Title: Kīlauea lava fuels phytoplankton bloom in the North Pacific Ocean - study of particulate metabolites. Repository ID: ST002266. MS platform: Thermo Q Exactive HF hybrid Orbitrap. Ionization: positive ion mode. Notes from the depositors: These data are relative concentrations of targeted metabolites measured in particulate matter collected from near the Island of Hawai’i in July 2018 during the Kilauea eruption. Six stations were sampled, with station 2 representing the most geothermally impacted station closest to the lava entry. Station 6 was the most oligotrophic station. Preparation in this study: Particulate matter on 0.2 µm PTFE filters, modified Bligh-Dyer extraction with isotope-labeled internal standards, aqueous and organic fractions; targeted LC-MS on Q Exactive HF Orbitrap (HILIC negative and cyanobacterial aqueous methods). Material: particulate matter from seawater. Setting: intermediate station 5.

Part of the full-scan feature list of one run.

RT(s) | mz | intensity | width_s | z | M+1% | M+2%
268 | 157.0857 | 3.6e4 | 5 | - | - | -
268 | 245.0409 | 4.0e4 | 3 | - | - | -
269 | 226.0162 | 5.5e4 | 3 | - | - | -
269 | 228.0142 | 5.1e4 | 3 | - | - | -
269 | 243.0430 | 4.9e4 | 3 | - | - | -
269 | 285.1307 | 4.1e4 | 3 | - | - | -
269 | 280.1754 | 3.7e4 | 3 | - | - | -
269 | 123.0456 | 5.5e4 | 2 | - | - | -
269 | 94.5460 | 1.3e5 | 4 | - | - | -
270 | 520.3330 | 5.1e5 | 3 | 1 | 25 | 5
270 | 123.0457 | 7.0e4 | 3 | - | - | -
270 | 525.2882 | 4.3e4 | 2 | - | - | -
270 | 95.0496 | 9.2e5 | 3 | - | - | -
270 | 188.5634 | 1.9e5 | 11 | - | - | -
270 | 503.3064 | 7.4e4 | 2 | 1 | 27 | -
270 | 116.1436 | 5.2e4 | 15 | - | - | -
270 | 177.1273 | 3.6e4 | 4 | - | - | -
271 | 94.5462 | 1.4e5 | 5 | - | - | -
271 | 334.2223 | 3.8e4 | 3 | - | - | -
272 | 99.0140 | 5.9e4 | 1 | - | - | -
272 | 156.9906 | 3.0e5 | 2 | - | - | -
273 | 120.0238 | 3.8e5 | 3 | - | - | -
273 | 249.1535 | 2.1e5 | 3 | 1 | 15 | -
273 | 104.5323 | 4.0e4 | 40 | - | - | -
273 | 232.1269 | 7.6e4 | 3 | - | - | -
273 | 99.0141 | 7.0e4 | 12 | - | - | -
274 | 94.5462 | 1.5e5 | 7 | - | - | -
274 | 456.1627 | 1.0e5 | 2 | - | - | -
274 | 151.0965 | 3.6e4 | 16 | - | - | -
274 | 188.5634 | 1.9e5 | 4 | - | - | -
274 | 156.9906 | 3.5e5 | 2 | - | - | -
275 | 534.3123 | 1.0e5 | 2 | - | - | -
275 | 141.9835 | 9.4e4 | 10 | - | - | -
275 | 112.5196 | 3.5e4 | 3 | - | - | -
276 | 123.0457 | 8.5e4 | 4 | - | - | -
276 | 340.2595 | 4.5e4 | 2 | - | - | -
277 | 156.9906 | 3.7e5 | 3 | - | - | -
277 | 141.9835 | 8.5e4 | 2 | - | - | -
277 | 381.1375 | 7.3e4 | 3 | - | - | -
278 | 149.0233 | 2.7e5 | 4 | - | - | -
278 | 180.5748 | 3.7e4 | 2 | - | - | -
278 | 156.9906 | 3.3e5 | 2 | - | - | -
279 | 120.0238 | 3.2e5 | 3 | - | - | -
279 | 188.5634 | 1.8e5 | 3 | 2 | 14 | -
279 | 111.5380 | 4.4e4 | 13 | - | - | -
279 | 214.9860 | 3.6e4 | 3 | - | - | -
280 | 149.0233 | 2.7e5 | 7 | - | - | -
280 | 227.9827 | 2.0e5 | 427 | - | - | -
280 | 188.5634 | 1.9e5 | 7 | 2 | 13 | -
280 | 548.2916 | 5.3e4 | 2 | - | - | -
281 | 156.9906 | 4.0e5 | 2 | - | - | -
281 | 141.9835 | 9.4e4 | 5 | - | - | -
281 | 95.0496 | 8.8e5 | 2 | - | - | -
281 | 94.5462 | 1.7e5 | 8 | - | - | -
282 | 281.2224 | 7.7e4 | 3 | - | - | -
282 | 193.1020 | 5.5e4 | 3 | - | - | -
283 | 124.0427 | 1.7e5 | 1 | - | - | -
283 | 111.5377 | 3.9e4 | 3 | - | - | -
283 | 95.0496 | 7.9e5 | 3 | - | - | -
284 | 94.5460 | 1.3e5 | 8 | - | - | -
284 | 141.9835 | 8.7e4 | 1 | - | - | -
284 | 222.6097 | 4.9e4 | 6 | - | - | -
285 | 112.5195 | 3.8e4 | 5 | - | - | -
285 | 197.1173 | 6.6e4 | 4 | - | - | -
285 | 443.1236 | 4.1e4 | 2 | - | - | -
285 | 130.0080 | 3.6e5 | 68 | - | - | -
286 | 99.0140 | 6.3e4 | 4 | - | - | -
286 | 288.9388 | 3.6e4 | 43 | - | - | -
287 | 564.3592 | 2.5e5 | 3 | 1 | 26 | -
287 | 123.0458 | 9.0e4 | 15 | - | - | -
287 | 141.9835 | 8.5e4 | 3 | - | - | -
287 | 547.3322 | 3.4e4 | 2 | - | - | -
287 | 156.9906 | 3.8e5 | 2 | - | - | -
288 | 120.0238 | 3.4e5 | 3 | - | - | -
288 | 166.0801 | 9.5e4 | 3 | - | - | -
289 | 156.9906 | 3.5e5 | 1 | - | - | -
289 | 214.1801 | 6.8e4 | 2 | - | - | -
289 | 112.5195 | 4.4e4 | 5 | - | - | -
289 | 99.0140 | 5.5e4 | 3 | - | - | -
290 | 103.5323 | 3.5e4 | 31 | - | - | -
290 | 120.0238 | 3.4e5 | 3 | - | - | -
290 | 156.9906 | 3.4e5 | 2 | - | - | -
290 | 188.5633 | 2.0e5 | 5 | - | - | -
291 | 167.9820 | 4.6e4 | 121 | - | - | -
291 | 99.0141 | 6.7e4 | 6 | - | - | -
291 | 112.5198 | 4.0e4 | 9 | - | - | -
291 | 102.0425 | 3.9e4 | 14 | - | - | -
291 | 343.2115 | 3.8e4 | 2 | - | - | -
292 | 504.8335 | 1.3e5 | 4 | 1 | 30 | -
292 | 467.8014 | 1.1e5 | 4 | - | - | -
292 | 485.8120 | 8.6e4 | 2 | - | - | -
292 | 578.3385 | 7.5e4 | 2 | - | - | -
292 | 536.8230 | 5.1e4 | 3 | - | - | -
292 | 120.0238 | 3.0e5 | 20 | - | - | -
292 | 508.8282 | 2.8e5 | 4 | 1 | 18 | -
292 | 103.9559 | 2.7e5 | 76 | - | - | -
292 | 481.8176 | 1.4e5 | 4 | - | - | -
292 | 490.8174 | 1.2e5 | 3 | - | - | -
292 | 527.8496 | 6.3e4 | 3 | - | - | -
292 | 156.9906 | 4.3e5 | 4 | - | - | -
